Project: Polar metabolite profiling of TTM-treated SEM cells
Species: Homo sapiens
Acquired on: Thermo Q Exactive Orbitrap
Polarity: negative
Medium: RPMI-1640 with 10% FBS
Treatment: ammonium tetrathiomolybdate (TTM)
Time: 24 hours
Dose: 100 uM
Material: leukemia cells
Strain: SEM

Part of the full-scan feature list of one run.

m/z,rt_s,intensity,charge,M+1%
549.957,191,4.5e5,-,-
71.014,191,3.5e5,-,-
118.030,191,3.0e5,-,-
153.974,191,2.2e5,-,-
122.002,192,7.2e5,-,-
165.067,192,6.2e5,-,-
269.030,192,3.8e5,-,-
552.934,193,5.0e5,-,-
107.061,194,9.1e5,-,-
341.956,194,8.8e5,-,-
152.982,194,6.9e5,-,-
886.855,194,6.1e5,-,-
111.045,194,4.9e5,-,-
153.067,195,2.9e6,1,8
209.009,195,2.7e6,-,-
87.045,195,4.5e5,-,-
171.066,195,3.5e5,-,-
121.040,197,2.9e6,-,-
327.028,197,1.2e6,-,-
199.948,197,9.1e5,-,-
120.009,197,6.4e5,-,-
99.009,197,3.8e5,-,-
195.077,197,3.5e5,-,-
123.056,198,3.0e6,-,-
82.996,198,2.1e6,-,-
106.736,198,1.8e6,-,-
448.918,198,1.1e6,-,-
295.963,198,8.7e5,-,-
167.035,198,8.4e5,-,-
165.030,198,5.9e5,-,-
127.967,198,5.2e5,-,-
256.046,198,5.1e5,-,-
333.091,198,4.3e5,-,-
181.061,198,3.9e5,-,-
169.997,198,2.6e5,-,-
166.051,199,1.1e6,-,-
94.996,199,6.5e5,-,-
133.040,199,5.6e5,-,-
192.049,199,5.2e5,-,-
464.892,199,3.5e5,-,-
876.866,200,1.9e6,1,45
380.055,200,1.3e6,-,-
426.696,200,6.3e5,-,-
94.990,200,4.1e5,-,-
109.029,200,2.8e5,-,-
140.989,201,4.4e5,-,-
158.045,201,4.0e5,-,-
190.969,202,1.5e6,-,-
186.964,202,9.6e5,-,-
73.029,202,4.5e5,-,-
230.954,202,4.5e5,-,-
128.964,204,3.0e6,-,-
82.996,204,2.7e6,-,-
144.959,204,1.6e6,-,-
139.989,204,1.4e6,-,-
184.954,204,1.2e6,-,-
106.996,204,1.1e6,-,-
428.902,204,1.1e6,-,-
184.952,204,9.8e5,-,-
404.928,204,4.8e5,-,-
856.882,205,3.3e6,1,32
261.958,205,3.2e6,-,-
430.939,205,1.9e6,-,-
139.963,205,1.6e6,-,-
108.975,205,1.6e6,-,-
155.962,205,1.3e6,-,-
426.984,205,1.2e6,-,-
181.991,205,8.9e5,-,-
335.946,205,8.1e5,-,-
169.987,205,8.0e5,-,-
200.956,206,2.5e6,-,-
302.966,206,1.5e6,-,-
111.056,206,1.2e6,-,-
95.014,206,9.0e5,-,-
124.012,206,8.6e5,-,-
187.948,206,7.7e5,-,-
291.072,206,6.2e5,-,-
98.991,206,3.8e5,-,-
105.022,207,1.5e6,-,-
231.954,207,1.0e6,-,-
143.958,207,5.9e5,-,-
113.960,208,2.0e6,-,-
141.955,208,1.8e6,-,-
172.954,208,8.2e5,-,-
83.991,208,4.8e5,-,-
155.035,209,1.1e6,-,-
185.960,210,2.5e6,-,-
152.982,210,1.4e6,-,-
239.019,210,9.4e5,-,-
116.964,210,7.7e5,-,-
136.989,210,5.2e5,-,-
127.003,212,2.4e6,-,-
137.035,212,1.3e6,-,-
154.993,212,1.1e6,-,-
184.978,212,1.1e6,-,-
293.952,212,9.3e5,-,-
187.964,212,7.8e5,-,-
138.968,213,2.5e6,-,-
291.948,213,1.1e6,-,-
154.014,214,2.4e6,-,-
153.988,214,1.9e6,-,-
197.991,216,1.5e6,-,-
494.889,217,2.2e6,-,-
310.976,217,2.1e6,-,-
395.007,220,3.3e6,-,-
226.008,221,2.7e6,-,-
156.001,221,1.7e6,-,-
184.022,221,1.3e6,-,-
229.015,222,2.0e6,-,-
176.983,223,2.6e6,-,-
416.946,223,2.2e6,-,-
241.973,224,1.6e6,-,-
260.968,226,3.2e6,-,-
247.977,226,1.7e6,-,-
159.985,228,2.1e6,-,-
394.915,229,2.7e6,-,-
345.001,230,2.2e6,-,-
233.976,231,2.0e6,-,-
155.976,236,3.3e6,-,-
156.996,236,1.9e6,-,-
394.756,237,3.0e6,-,-
75.008,238,2.1e6,-,-
91.731,238,1.9e6,-,-
246.984,241,2.5e6,-,-
170.991,244,3.1e6,-,-
176.983,244,2.4e6,-,-
156.001,244,2.3e6,-,-
200.984,244,1.9e6,-,-
258.094,246,3.5e6,-,-
228.007,246,3.2e6,-,-
176.017,246,1.9e6,-,-
82.996,248,3.3e6,-,-
261.989,248,2.9e6,-,-
229.015,248,2.8e6,-,-
246.984,249,3.0e6,-,-
138.968,251,2.2e6,-,-
395.029,251,2.0e6,-,-
194.011,252,2.9e6,-,-
88.106,252,2.8e6,-,-
199.991,254,2.0e6,-,-
140.990,256,3.0e6,-,-
151.993,256,2.8e6,-,-
168.045,260,2.8e6,-,-
156.001,261,2.4e6,-,-
275.012,262,2.0e6,-,-
184.022,264,3.3e6,-,-
305.978,264,2.1e6,-,-
170.991,266,2.7e6,-,-
230.994,268,3.3e6,-,-
260.969,268,3.2e6,-,-
233.976,268,3.1e6,-,-
178.987,268,3.1e6,-,-
241.974,268,2.7e6,-,-
258.091,270,2.8e6,-,-
82.996,270,2.1e6,-,-
126.986,270,1.8e6,-,-
229.015,271,3.4e6,-,-
120.999,272,2.5e6,-,-
176.983,272,2.1e6,-,-
139.023,275,3.0e6,-,-
205.981,275,2.9e6,-,-
168.045,278,2.8e6,-,-
156.001,279,2.6e6,-,-
261.989,280,2.9e6,-,-
91.731,280,2.7e6,-,-
258.090,284,3.0e6,-,-
88.105,285,3.4e6,-,-
184.022,286,2.7e6,-,-
78.905,286,2.4e6,-,-
230.994,287,3.1e6,-,-
148.994,287,2.3e6,-,-
246.984,289,3.3e6,-,-
197.991,289,2.9e6,-,-
218.990,289,2.6e6,-,-
88.107,289,2.4e6,-,-
212.017,290,3.5e6,-,-
257.872,290,3.3e6,-,-
258.092,290,3.2e6,-,-
138.991,291,3.3e6,-,-
247.977,292,1.8e6,-,-
269.030,294,3.5e6,-,-
176.983,294,3.0e6,-,-
168.045,294,2.5e6,-,-
206.989,297,3.1e6,-,-
246.984,297,2.4e6,-,-
126.968,297,2.1e6,-,-
201.996,297,2.0e6,-,-
140.990,298,2.1e6,-,-
159.985,298,2.1e6,-,-
154.981,299,1.7e6,-,-
246.023,300,2.5e6,-,-
196.040,300,1.9e6,-,-
306.966,301,3.3e6,-,-
80.965,301,2.8e6,-,-
138.002,301,2.5e6,-,-
726.995,301,1.7e6,-,-
316.039,302,2.4e6,-,-
217.020,303,2.3e6,-,-
292.964,303,2.0e6,-,-
156.001,303,1.8e6,-,-
